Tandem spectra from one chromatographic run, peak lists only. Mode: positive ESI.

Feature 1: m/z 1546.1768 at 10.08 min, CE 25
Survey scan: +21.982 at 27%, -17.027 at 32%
184.0729 = 100
760.5831 = 11
786.5992 = 11
1546.1757 = 5
86.0968 = 3
185.0761 = 2

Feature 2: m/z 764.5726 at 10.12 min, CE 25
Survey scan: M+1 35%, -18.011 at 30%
102.1279 = 100
623.5024 = 34
184.0728 = 6
387.2888 = 6
95.0856 = 3
81.0703 = 2
91.0547 = 2

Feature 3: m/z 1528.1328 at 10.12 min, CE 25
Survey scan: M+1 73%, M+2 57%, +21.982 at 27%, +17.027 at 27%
184.0728 = 100
760.5825 = 23
86.0967 = 3

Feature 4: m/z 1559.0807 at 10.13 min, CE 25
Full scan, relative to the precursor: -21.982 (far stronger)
790.5320 = 100
791.5365 = 98
649.5161 = 84
184.0730 = 83
650.5197 = 74
164.0080 = 59
747.4924 = 34
748.4953 = 29
627.5341 = 21
120.9661 = 20
628.5372 = 19
185.0765 = 17
341.3044 = 12
186.0775 = 9
788.6064 = 7
789.6069 = 6
787.6047 = 5
463.2197 = 4
87.8346 = 3
668.5290 = 3
87.9459 = 3
86.0970 = 3

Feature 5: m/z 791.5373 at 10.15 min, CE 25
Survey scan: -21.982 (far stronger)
184.0730 = 100
650.5193 = 90
164.0080 = 37
791.5313 = 32
748.4959 = 27
120.9661 = 20
185.0765 = 16
628.5376 = 12
186.0775 = 6
649.5156 = 6
606.5541 = 5
86.0969 = 4
341.3042 = 4
342.3081 = 4
668.5291 = 3
124.9998 = 2
464.2239 = 2

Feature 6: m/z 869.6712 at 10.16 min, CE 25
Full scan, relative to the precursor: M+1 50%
102.1278 = 100
627.5332 = 69
341.3038 = 22
203.1789 = 3

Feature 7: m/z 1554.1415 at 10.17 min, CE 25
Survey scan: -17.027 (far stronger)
184.0729 = 100
786.5989 = 28
86.0968 = 3

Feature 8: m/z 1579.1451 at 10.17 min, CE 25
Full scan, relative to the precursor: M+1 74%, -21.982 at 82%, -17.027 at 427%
184.0730 = 100
811.6026 = 13
810.5994 = 12
185.0764 = 6
86.0968 = 3

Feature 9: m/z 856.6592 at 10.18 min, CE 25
628.5377 = 100
88.1125 = 45
184.0731 = 25
341.3040 = 22
627.5339 = 22
342.3071 = 17
89.1158 = 5
95.0859 = 4
185.0764 = 4
91.0545 = 3
203.1793 = 3
628.4174 = 3
81.0704 = 2
628.6600 = 2
395.3164 = 2

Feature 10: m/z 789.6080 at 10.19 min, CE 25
184.0730 = 100
185.0765 = 35
186.0774 = 25
789.6090 = 8
86.0968 = 4
187.0806 = 3
124.9997 = 2

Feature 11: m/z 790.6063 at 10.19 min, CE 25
184.0730 = 100
649.5161 = 24
164.0080 = 10
747.4932 = 7
120.9662 = 5
86.0968 = 4
627.5344 = 3
186.0773 = 3
185.0764 = 3
124.9996 = 2
605.5496 = 2
341.3047 = 2

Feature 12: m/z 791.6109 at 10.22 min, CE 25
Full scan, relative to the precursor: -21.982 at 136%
184.0730 = 100
650.5198 = 27
185.0764 = 13
164.0080 = 11
748.4962 = 8
120.9661 = 6
86.0968 = 4
628.5374 = 4
606.5530 = 4
124.9995 = 2

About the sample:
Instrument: Thermo Q Exactive Plus Orbitrap
This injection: run type: pooled QC; method: positive mode, reversed phase C18; chromatography: Reversed phase; ACQUITY UPLC CSH C18 (100 x 2.1mm,1.7um); material: Liver
Title: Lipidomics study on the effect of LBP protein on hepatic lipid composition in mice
